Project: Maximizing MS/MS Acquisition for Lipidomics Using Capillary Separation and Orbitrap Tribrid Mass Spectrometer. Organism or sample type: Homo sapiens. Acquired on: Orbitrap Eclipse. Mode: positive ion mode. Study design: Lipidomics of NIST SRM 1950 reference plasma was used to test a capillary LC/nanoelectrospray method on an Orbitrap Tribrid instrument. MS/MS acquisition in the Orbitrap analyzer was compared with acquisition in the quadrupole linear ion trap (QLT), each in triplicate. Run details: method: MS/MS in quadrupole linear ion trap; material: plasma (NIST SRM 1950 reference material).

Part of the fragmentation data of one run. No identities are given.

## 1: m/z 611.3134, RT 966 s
(86.0731,363)
(102.0691,266)
(104.0770,711)
(184.0531,235)
(221.0151,90)
(234.8640,80)
(239.0880,105)
(262.9880,278)
(267.9240,993)
(268.8440,78)
(269.9450,81)
(283.9890,189)
(285.0731,84)
(286.0490,81)
(294.0421,244)
(299.1920,84)
(306.0201,82)
(322.0460,999)
(324.0260,144)
(336.1560,84)
(337.2490,97)
(338.2041,81)
(354.2720,152)
(355.0620,377)
(356.0780,557)
(372.2570,165)
(416.1600,87)
(457.2780,251)
(497.4200,78)
(519.2441,107)
(521.3450,89)
(522.2880,110)
(523.3470,84)
(563.2111,189)
(563.5450,83)
(593.3961,199)

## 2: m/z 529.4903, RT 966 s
(88.0540,76)
(105.9621,697)
(125.9830,178)
(183.8700,952)
(199.1550,38)
(240.1570,46)
(258.1470,680)
(316.3810,31)
(346.3330,999)
(452.3190,35)

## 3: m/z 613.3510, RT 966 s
(104.0611,999)
(268.0920,31)
(346.1900,30)
(452.2570,122)
(482.2851,87)
(486.1750,37)
(508.2800,88)
(511.4150,195)
(545.3500,35)
(567.3571,232)

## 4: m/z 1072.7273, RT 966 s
(86.0570,111)
(87.0400,30)
(104.1060,999)
(105.1230,163)
(146.9290,84)
(184.0350,107)
(485.3300,349)
(486.3110,459)
(487.3080,256)
(492.3700,348)
(493.4300,416)
(494.3711,241)
(544.3130,142)
(545.4140,187)
(546.3290,146)
(551.3771,107)
(552.4150,176)
(553.3651,115)

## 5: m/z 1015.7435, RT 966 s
(104.1380,707)
(184.0690,999)
(478.4330,130)
(496.3720,564)
(504.3770,134)
(522.3920,552)

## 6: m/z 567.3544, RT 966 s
(70.9990,69)
(85.1191,47)
(86.0570,482)
(87.0920,330)
(89.0750,92)
(105.1280,288)
(112.9410,42)
(123.1070,58)
(131.1030,137)
(133.1501,41)
(147.0120,61)
(162.8641,38)
(175.0390,80)
(184.0921,999)
(261.9500,33)
(283.2870,87)
(324.1150,32)
(346.2320,36)
(465.3040,82)
(492.3560,80)
(497.3351,39)
(508.2210,70)
(509.2470,825)
(515.3981,79)
(544.7500,33)
(550.3520,150)
(551.4480,50)

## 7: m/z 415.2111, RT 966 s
(89.0421,48)
(91.0030,41)
(119.1330,999)
(120.0590,622)
(133.0810,53)
(184.0040,43)
(216.1980,46)
(345.9090,40)

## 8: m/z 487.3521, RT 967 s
(105.0451,112)
(122.9970,104)
(346.4020,195)
(347.3030,246)
(348.3280,999)
(377.2950,47)
(411.0960,117)
(471.2700,37)

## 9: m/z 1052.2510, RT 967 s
(86.0521,100)
(124.9790,30)
(184.0531,999)
(184.9841,166)
(504.4320,73)
(505.2560,60)
(511.4170,77)
(512.3840,67)
(522.4041,179)
(523.4380,224)
(524.3141,81)
(529.4561,171)
(530.4611,214)
(531.4340,93)

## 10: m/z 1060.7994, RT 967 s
(86.0670,95)
(104.1401,934)
(106.1291,47)
(184.1080,999)
(185.0910,266)
(186.0641,150)
(511.4660,76)
(512.4500,136)
(513.4351,127)
(514.4271,67)
(529.4370,283)
(530.4150,572)
(531.4450,548)
(532.3920,299)

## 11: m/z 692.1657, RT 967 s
(69.0041,81)
(69.9510,44)
(84.0160,66)
(98.0691,57)
(99.0330,43)
(107.0311,42)
(111.9650,280)
(113.0290,98)
(123.0701,58)
(126.0290,115)
(127.0780,57)
(140.1750,35)
(141.0800,30)
(151.0210,113)
(152.0980,57)
(161.1921,44)
(168.1640,999)
(169.0831,844)
(170.1451,219)
(171.1680,185)
(179.1130,50)
(184.0030,153)
(196.2310,360)
(197.2200,274)
(214.1201,728)
(215.1720,653)
(411.2590,44)
(439.7880,32)
(467.0240,46)
(675.1610,63)

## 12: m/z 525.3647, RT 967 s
(104.1200,999)
(105.1380,482)
(106.1161,167)
(107.1250,34)
(184.0500,881)
(185.0551,540)
(186.0831,628)
(187.0641,146)
(507.4560,310)

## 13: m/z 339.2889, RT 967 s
(54.9991,161)
(56.9950,288)
(66.9980,169)
(69.0240,345)
(79.0151,33)
(81.0140,266)
(83.0901,294)
(85.1030,70)
(93.0890,84)
(95.0660,297)
(97.1011,272)
(101.0331,20)
(109.0881,178)
(111.0640,91)
(121.0930,157)
(123.0620,65)
(125.0970,34)
(135.1060,159)
(137.0541,30)
(139.1180,41)
(142.9671,18)
(149.1970,83)
(151.1650,28)
(163.1250,32)
(165.1760,27)
(177.1850,34)
(227.1460,85)
(247.2240,59)
(265.1981,61)
(283.1860,558)
(321.2310,29)
(339.2841,999)

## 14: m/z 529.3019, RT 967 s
(86.8620,205)
(98.1220,45)
(105.9751,796)
(125.8780,119)
(181.9280,45)
(199.1180,37)
(240.2050,48)
(258.1180,657)
(316.3790,30)
(346.3270,999)
(452.3510,242)
(511.3980,35)

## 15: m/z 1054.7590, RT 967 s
(86.1010,100)
(106.1180,53)
(184.0760,999)
(185.0191,270)
(186.0820,255)
(186.9861,42)
(504.3391,31)
(505.3530,62)
(506.3820,77)
(511.3701,45)
(512.5190,54)
(514.3530,36)
(522.3090,93)
(523.3511,169)
(523.8370,30)
(524.3760,223)
(525.3980,242)
(526.3310,106)
(528.7401,32)
(529.4650,99)
(530.3840,216)
(531.4351,231)
(532.3641,187)
(533.3490,88)

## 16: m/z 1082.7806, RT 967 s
(86.0440,135)
(104.0790,999)
(105.1370,214)
(146.9390,52)
(184.1360,220)
(492.3680,296)
(493.2631,600)
(494.3260,470)
(495.3380,150)
(511.4150,37)
(529.4260,71)
(530.1900,43)
(551.3890,92)
(552.4711,200)
(553.4120,229)
(554.2100,55)
(554.5450,63)
(586.3130,34)

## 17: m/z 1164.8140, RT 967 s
(86.0521,57)
(104.0370,210)
(105.0401,35)
(184.0320,999)
(185.0320,217)
(529.3831,67)
(530.3800,88)
(530.7780,35)
(636.5331,37)
(637.4280,173)
(638.4950,84)

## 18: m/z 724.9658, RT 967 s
(81.0760,175)
(84.0670,319)
(86.9890,204)
(102.0271,727)
(110.0561,77)
(123.0830,551)
(128.0920,79)
(166.1380,153)
(183.9690,258)
(202.0380,574)
(216.1330,999)
(284.0681,320)
(284.7260,356)
(285.2110,380)
(298.1630,207)
(302.0470,76)
(324.3050,138)
(325.8181,284)
(334.7591,310)
(343.2570,80)
(357.9880,73)
(367.0260,87)
(375.7130,240)
(376.2961,125)
(385.3831,152)
(385.8210,83)
(476.2810,378)
(485.2890,399)
(499.1680,133)
(517.3920,204)
(533.1750,106)
(547.7730,72)
(574.3410,261)
(585.2690,120)
(617.9390,434)
(699.3170,79)

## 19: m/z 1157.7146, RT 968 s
(86.0801,59)
(104.1350,292)
(184.0540,999)
(485.1950,34)
(492.4800,46)
(504.4171,50)
(511.4290,38)
(522.4840,97)
(529.3590,164)
(636.4641,166)

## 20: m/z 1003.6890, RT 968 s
(85.9160,171)
(104.0880,999)
(173.8310,74)
(182.9350,134)
(183.9290,458)
(195.0550,90)
(201.1090,260)
(212.8570,41)
(224.0840,73)
(227.9290,115)
(264.2660,193)
(284.8790,74)
(313.8820,77)
(318.2930,77)
(393.9641,116)
(401.0941,74)
(427.7731,199)
(458.2140,79)
(478.2720,67)
(482.1480,103)
(482.5110,212)
(491.1130,157)
(500.9530,95)
(508.1470,66)
(509.0210,70)
(511.4340,56)
(520.9950,147)
(522.3250,213)
(541.2730,96)
(561.8020,205)
(628.0311,186)
(739.3750,78)

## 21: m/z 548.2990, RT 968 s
(104.1070,174)
(119.1020,63)
(183.9691,999)
(185.0551,245)
(490.3590,150)

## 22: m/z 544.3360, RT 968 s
(86.1000,83)
(104.1200,685)
(105.1090,146)
(146.9361,76)
(184.0500,175)
(340.3170,54)
(485.3380,138)
(486.2890,999)

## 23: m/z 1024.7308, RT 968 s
(86.0560,93)
(104.0701,805)
(184.0150,999)
(258.0960,34)
(478.4490,154)
(496.4520,523)
(510.4390,197)
(528.4171,612)

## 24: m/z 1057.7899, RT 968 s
(86.0851,95)
(104.1271,788)
(105.1420,34)
(184.1581,999)
(185.0220,37)
(509.4041,54)
(510.4920,112)
(511.4731,68)
(527.3850,246)
(528.4590,486)
(529.4360,222)

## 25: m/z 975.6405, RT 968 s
(86.0520,72)
(184.0650,661)
(227.9840,40)
(295.1440,43)
(341.2931,56)
(474.3400,34)
(475.3270,40)
(479.2110,99)
(492.1040,69)
(492.4420,50)
(504.2600,141)
(504.5970,156)
(521.9691,45)
(522.3860,999)
(523.1190,41)
(528.7380,60)
(561.0941,70)
(599.5420,32)
(615.0240,31)
(631.8120,34)
(792.5430,30)

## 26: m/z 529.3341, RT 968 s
(88.1210,66)
(94.0700,37)
(97.9460,43)
(104.0200,324)
(105.9950,783)
(125.9570,154)
(199.1150,35)
(240.1781,46)
(258.1340,647)
(272.3330,31)
(316.3930,33)
(346.3540,999)
(452.3330,90)

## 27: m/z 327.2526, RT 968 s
(56.9520,999)
(66.9751,83)
(82.9950,31)
(89.0760,153)
(95.0511,40)
(98.9970,241)
(109.0891,197)
(127.0461,464)
(133.0700,79)
(152.9670,44)
(174.9770,39)
(233.0311,73)
(250.9180,30)
(309.0161,45)

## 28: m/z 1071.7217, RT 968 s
(104.1340,999)
(146.9060,101)
(184.0890,96)
(339.2310,37)
(485.2980,806)
(491.3600,790)
(522.4290,41)
(544.3600,260)
(550.3121,301)
(550.7031,44)

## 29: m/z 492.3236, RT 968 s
(86.0561,64)
(102.1070,38)
(146.9471,122)
(149.0080,31)
(184.0551,999)
(256.2230,40)
(284.8381,31)
(348.2470,42)
(364.1500,38)
(365.2770,38)
(421.3250,41)
(476.3621,99)
(477.2681,34)

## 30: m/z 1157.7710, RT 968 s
(85.9660,62)
(104.1251,301)
(184.0941,999)
(504.3430,45)
(511.4190,39)
(522.3110,120)
(529.4310,182)
(551.3561,36)
(636.4400,123)
